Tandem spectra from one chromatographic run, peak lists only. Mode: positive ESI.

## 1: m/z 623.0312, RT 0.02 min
125.9926|5
269.9373|3
274.9342|3
287.9462|5
289.9426|6
290.9286|3
291.9401|4
309.9543|4
329.9586|4
331.9526|13
333.9499|4
349.9673|5
351.9601|10
353.9572|5
371.9660|4
373.9594|5
393.9704|20
395.9663|4
413.9783|17
414.9612|3
415.9716|17
455.9854|18
457.9798|6
475.9937|24
476.9900|3
477.9897|33
478.9877|5
494.0027|4
540.0063|100
541.0084|11
558.0170|33
559.0235|5
623.0334|89

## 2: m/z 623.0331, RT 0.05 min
125.9956|4
204.9743|3
269.9386|4
287.9460|4
289.9414|6
291.9395|5
329.9583|4
331.9557|13
333.9389|4
351.9599|8
352.9471|4
353.9503|5
373.9611|4
391.9674|4
393.9700|26
413.9771|16
414.9708|4
415.9736|15
455.9882|18
457.9800|7
475.9914|25
477.0020|4
477.9873|39
478.9802|5
540.0050|100
541.0103|9
558.0159|36
559.0208|4
623.0323|99

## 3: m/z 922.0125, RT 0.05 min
247.9447|3
301.1360|13
703.2889|3
789.9743|3
922.0156|100

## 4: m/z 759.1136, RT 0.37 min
121.0287|4
121.0670|48
138.0940|14
299.0648|4
359.0177|3
359.0407|4
540.0032|4
622.0295|100
623.0311|11
624.0283|3

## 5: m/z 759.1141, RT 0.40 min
121.0671|56
122.0680|4
138.0931|11
477.9909|3
540.0076|8
621.8857|4
622.0328|100
623.0275|17
624.0336|4

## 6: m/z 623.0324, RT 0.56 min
125.9909|4
204.9752|3
245.9402|3
247.9343|4
267.9423|3
269.9332|4
287.9482|3
289.9432|9
290.9291|4
291.9365|4
311.9492|3
331.9527|11
333.9493|5
351.9609|10
352.9458|3
353.9576|5
371.9644|3
391.9733|4
393.9713|25
395.9689|4
413.9786|15
415.9764|14
455.9876|21
457.9889|8
475.9947|23
477.9896|35
478.9827|4
540.0054|100
541.0079|12
558.0151|29
559.0220|4
623.0311|82

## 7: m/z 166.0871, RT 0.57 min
103.0581|73
104.0571|9
105.0767|5
120.0822|100
121.0859|12
135.0967|6
138.9894|7
140.9994|6

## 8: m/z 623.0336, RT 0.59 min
125.9942|6
204.9741|4
248.9838|4
269.9356|6
287.9496|5
289.9459|8
290.9253|5
291.9390|5
309.9518|4
329.9624|6
331.9506|14
333.9507|5
351.9616|12
352.9389|4
353.9564|4
373.9686|4
391.9718|4
393.9680|24
395.9648|5
413.9724|18
415.9745|17
416.9648|5
455.9869|22
457.9779|8
475.9948|28
477.9895|49
478.9821|5
494.0013|3
540.0058|100
541.0147|11
558.0175|42
559.0232|4
623.0303|89

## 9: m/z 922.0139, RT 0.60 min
138.0583|3
301.1216|7
302.1531|4
789.9918|3
922.0114|100

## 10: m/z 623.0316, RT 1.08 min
248.9819|4
269.9362|4
287.9485|5
289.9458|7
290.9243|4
291.9361|4
309.9540|3
329.9581|4
331.9560|11
333.9516|4
351.9619|9
353.9584|5
373.9609|4
393.9724|20
395.9668|4
413.9789|17
415.9707|13
455.9834|19
457.9797|7
475.9937|22
476.9938|4
477.9898|41
478.9863|4
540.0079|100
541.0070|12
558.0153|35
559.0188|4
623.0316|92

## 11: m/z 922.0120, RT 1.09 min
301.1404|12
303.1155|2
303.1664|2
647.3652|3
677.9780|3
758.6098|2
922.0179|100

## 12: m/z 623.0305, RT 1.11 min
269.9415|4
287.9482|5
289.9464|8
290.9260|4
291.9401|5
329.9560|4
331.9516|12
333.9491|4
351.9629|6
352.9437|3
353.9578|4
373.9679|4
391.9798|4
393.9690|24
395.9632|5
413.9748|15
415.9728|13
455.9895|18
456.9981|3
457.9820|6
475.9904|22
477.9889|36
478.9915|7
540.0062|95
541.0107|14
558.0167|35
559.0239|4
623.0298|100

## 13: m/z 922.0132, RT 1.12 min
301.1356|14
302.1162|3
644.0272|4
789.9623|5
922.0140|100

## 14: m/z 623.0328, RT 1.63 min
125.9935|4
247.9321|4
269.9388|4
274.9350|4
287.9491|4
289.9421|9
290.9294|5
291.9352|4
329.9538|4
331.9524|12
333.9503|6
349.9645|4
351.9612|8
353.9548|4
393.9706|25
395.9680|4
413.9790|14
415.9723|14
416.9602|4
455.9862|16
457.9816|7
475.9927|24
477.9879|43
478.9871|5
493.9948|3
540.0046|98
541.0036|11
558.0189|36
559.0180|5
623.0312|100

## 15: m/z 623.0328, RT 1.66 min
204.9760|4
247.9313|3
287.9460|4
289.9412|7
290.9245|5
291.9380|4
331.9563|14
333.9489|5
351.9551|8
352.9416|4
353.9556|7
371.9717|5
373.9604|6
391.9758|4
393.9680|24
395.9657|5
411.9767|4
413.9745|14
415.9716|13
416.9590|4
455.9872|22
457.9868|6
475.9941|25
477.9878|37
478.9875|4
494.0062|4
540.0065|100
541.0106|13
558.0159|33
623.0331|89

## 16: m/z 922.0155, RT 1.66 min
301.1369|11
302.1271|4
303.1416|3
644.0066|3
789.9914|3
922.0192|100

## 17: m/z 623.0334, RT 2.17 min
125.9913|4
204.9739|3
269.9407|4
287.9457|5
289.9437|7
290.9283|3
291.9398|5
311.9473|4
329.9597|4
331.9536|10
333.9468|5
349.9603|4
351.9579|8
352.9451|6
353.9574|7
373.9588|4
393.9711|24
395.9715|4
413.9738|16
415.9731|18
455.9886|27
457.9824|6
475.9948|21
477.9120|4
477.9897|39
478.9833|4
540.0071|100
541.0119|14
558.0171|32
623.0329|93

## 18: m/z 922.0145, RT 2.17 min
281.2027|4
301.1375|12
677.9926|6
744.2769|4
922.0086|100

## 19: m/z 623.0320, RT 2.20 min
125.9922|3
204.9772|4
269.9333|4
287.9505|5
289.9428|8
290.9292|4
291.9371|5
311.9426|4
329.9539|4
331.9490|11
333.9479|4
351.9597|11
352.9402|4
353.9594|5
391.9718|5
393.9699|19
395.9694|4
411.9844|4
413.9773|14
415.9741|14
416.9640|3
455.9884|25
456.9926|4
457.9878|7
475.9923|24
477.9901|43
478.9850|5
540.0078|99
541.0092|15
558.0153|32
559.0187|3
623.0330|100

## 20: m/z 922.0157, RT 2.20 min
147.9904|3
299.1248|3
301.1416|8
339.9404|4
342.1647|3
644.9222|3
922.0141|100

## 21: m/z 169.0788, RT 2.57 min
115.0547|21
134.0675|4
141.0632|3
142.0683|8
169.0775|100

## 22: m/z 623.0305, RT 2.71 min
125.9938|5
247.9373|3
269.9409|5
287.9510|7
289.9408|6
290.9294|4
291.9354|6
309.9502|3
311.9503|3
331.9536|12
333.9506|6
351.9586|10
352.9399|5
353.9546|7
354.9398|4
393.9689|25
395.9655|4
413.9726|17
415.9704|14
416.9541|4
455.9902|24
457.9861|7
475.9936|25
477.9891|40
478.9921|4
540.0065|100
541.0064|13
558.0197|36
559.0223|5
623.0323|90

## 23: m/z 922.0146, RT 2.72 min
299.1074|2
301.0750|15
301.1427|10
302.0256|3
302.0789|10
305.1863|3
359.9510|3
677.9811|6
789.9998|4
922.0127|100

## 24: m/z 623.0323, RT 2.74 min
287.9455|4
289.9436|8
291.9355|4
311.9445|4
329.9638|4
331.9527|12
333.9448|6
351.9597|10
352.9423|4
353.9555|5
373.9667|5
393.9702|24
395.9655|4
413.9716|15
415.9726|16
455.9862|19
457.9827|6
475.9928|23
477.9876|36
478.9902|7
540.0056|100
541.0110|11
558.0179|33
559.0099|5
623.0336|92

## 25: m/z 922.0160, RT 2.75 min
219.0645|3
301.0430|5
301.0780|11
301.1415|13
302.1482|6
325.1000|3
622.0449|3
677.9605|3
922.0212|100

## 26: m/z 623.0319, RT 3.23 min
287.9467|4
289.9435|6
290.9302|4
291.9367|4
311.9495|4
329.9673|4
331.9540|12
333.9445|4
351.9568|9
353.9536|5
373.9620|4
393.9725|22
413.9773|16
415.9724|12
416.9605|3
455.9911|19
457.9778|4
475.9894|19
477.9890|33
478.9868|5
540.0062|100
541.0110|12
558.0163|34
559.0270|4
623.0320|96

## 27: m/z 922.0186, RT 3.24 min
258.1072|4
301.1307|12
358.0490|4
488.0950|3
510.0715|3
789.9889|5
922.0150|100

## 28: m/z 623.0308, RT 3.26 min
204.9724|4
267.9422|4
287.9492|6
289.9459|7
290.9236|6
291.9413|4
309.9547|5
331.9546|14
351.9577|10
353.9578|5
371.9616|4
373.9585|5
393.9676|19
395.9686|5
413.9781|18
415.9689|13
416.9613|4
455.9871|21
457.9863|9
475.9923|23
477.9869|42
478.9827|4
540.0066|100
541.0135|12
558.0178|31
559.0226|4
623.0322|94

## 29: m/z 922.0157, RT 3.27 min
301.1474|12
664.9765|4
677.9736|4
748.7890|4
789.9767|5
922.0160|100

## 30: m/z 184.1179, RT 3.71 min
103.0574|21
118.0576|6
129.0237|6
129.0602|8
130.0579|13
143.0661|5
144.0730|16
145.0771|5
146.0648|9
155.0627|10
157.0808|8
159.0926|28
170.0744|55
171.0811|100

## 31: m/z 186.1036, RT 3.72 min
98.9655|2
103.0578|8
104.0580|3
112.0586|2
115.0577|3
118.0684|4
129.0624|4
130.0651|18
130.1644|2
131.0720|2
140.0462|2
142.0594|2
143.0401|2
143.0609|4
144.0691|19
145.0782|5
146.0612|3
147.0668|3
155.0534|3
155.0658|5
157.0748|9
159.0850|12
170.0741|38
171.0253|2
171.0801|62
172.0713|5
173.0778|2
184.0860|14
186.1049|100

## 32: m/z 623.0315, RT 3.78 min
125.9936|4
269.9312|4
274.9368|3
287.9450|4
289.9391|8
290.9258|4
291.9408|4
292.9261|4
309.9501|4
311.9457|4
329.9595|5
331.9527|9
333.9488|5
351.9590|11
352.9565|3
353.9583|4
373.9670|4
391.9779|4
393.9687|25
395.9678|7
411.9799|5
413.9771|14
415.9746|15
455.9840|20
457.9806|7
475.9942|23
477.9894|44
478.9893|6
540.0062|100
541.0123|13
557.9376|3
558.0181|34
559.0104|4
623.0330|79

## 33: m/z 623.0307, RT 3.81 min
125.9953|4
267.9434|4
269.9392|4
287.9480|4
289.9379|6
290.9158|4
291.9444|6
309.9512|4
329.9522|5
331.9530|14
333.9502|5
351.9585|9
353.9557|6
391.9781|4
393.9706|23
395.9626|5
413.9745|14
415.9698|13
455.9851|18
457.9867|6
475.9929|20
477.9899|40
478.9872|6
540.0059|97
541.0084|13
558.0150|35
623.0293|100

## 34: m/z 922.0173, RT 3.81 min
233.0686|4
301.1402|12
506.2149|3
507.3047|3
545.1149|3
560.2531|6
677.9608|5
789.9840|3
922.0078|100

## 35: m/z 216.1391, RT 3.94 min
144.0726|3
149.0171|3
159.0689|5
172.0779|45
173.0517|5
173.0864|26
174.0556|10
174.0911|7
185.1241|3
186.0917|65
187.0491|3
187.0695|5
187.0990|25
188.1080|5
200.1036|5
201.1060|3
205.0413|3
214.1211|4
216.1404|100

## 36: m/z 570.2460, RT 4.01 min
140.1489|3
147.9681|3
165.0865|3
243.1046|3
270.1797|3
281.2263|3
342.1292|3
386.0532|3
389.2428|3
393.2338|4
394.1743|3
408.1999|3
411.2412|4
429.2739|4
456.2244|3
459.2643|3
480.1873|3
500.2511|5
516.2311|5
516.2709|5
518.2272|3
534.2114|3
536.2476|3
552.1953|8
552.2330|6
552.3380|3
553.2332|5
554.2770|3
568.3200|3
570.2406|100

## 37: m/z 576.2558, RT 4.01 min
113.0963|6
126.0228|12
133.1040|5
149.0154|5
159.1219|6
172.1066|5
199.1451|8
208.0679|13
212.1270|8
213.1511|7
223.1335|5
233.0225|5
265.1011|5
275.0190|5
293.2251|5
317.2182|7
353.2428|11
425.2256|5
436.2954|5
452.2464|6
454.2912|8
462.2468|5
487.2224|5
527.3036|5
536.2301|7
561.3120|7
571.2503|11
573.3822|6
574.2383|7
576.2480|100

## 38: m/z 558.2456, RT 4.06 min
126.0266|7
134.1034|2
147.9593|2
148.0080|3
157.1052|2
159.0814|3
163.9825|2
178.1653|2
205.1516|2
223.1116|3
235.1384|3
242.0098|3
259.1524|2
295.1349|2
304.1432|2
335.2415|3
397.2219|3
434.2878|2
444.1708|3
519.2639|3
522.2365|5
540.2336|5
541.2378|2
542.2750|2
552.2014|2
555.2440|4
556.2152|7
558.2449|100

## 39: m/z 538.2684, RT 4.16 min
126.0237|9
148.0049|100
163.1376|5
166.0180|6
173.0472|6
191.0777|5
197.1152|6
208.0684|5
209.1304|7
210.0397|7
230.0444|9
277.1992|6
284.1057|9
308.9761|6
319.1648|7
337.2564|6
359.2309|19
377.2435|7
394.2347|7
395.2546|13
396.2809|8
410.2461|10
411.2541|20
412.2479|7
413.2357|6
459.1371|6
484.1833|6
484.2344|36
485.2543|12
500.2235|7
500.2462|12
502.2693|21
503.2576|12
518.2420|11
519.2554|7
538.2681|16

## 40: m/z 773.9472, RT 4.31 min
319.2409|3
337.2519|17
338.2551|4
462.2663|100
463.2695|31
464.2680|9
480.2774|45
481.2802|14
482.2806|3
498.2878|27
499.2900|7
516.2985|10
517.3011|3

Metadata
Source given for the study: animalia
Acquired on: maXis
Preparation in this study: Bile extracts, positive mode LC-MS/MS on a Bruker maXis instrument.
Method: positive mode LC-MS/MS, maXis
Material: bile
Project: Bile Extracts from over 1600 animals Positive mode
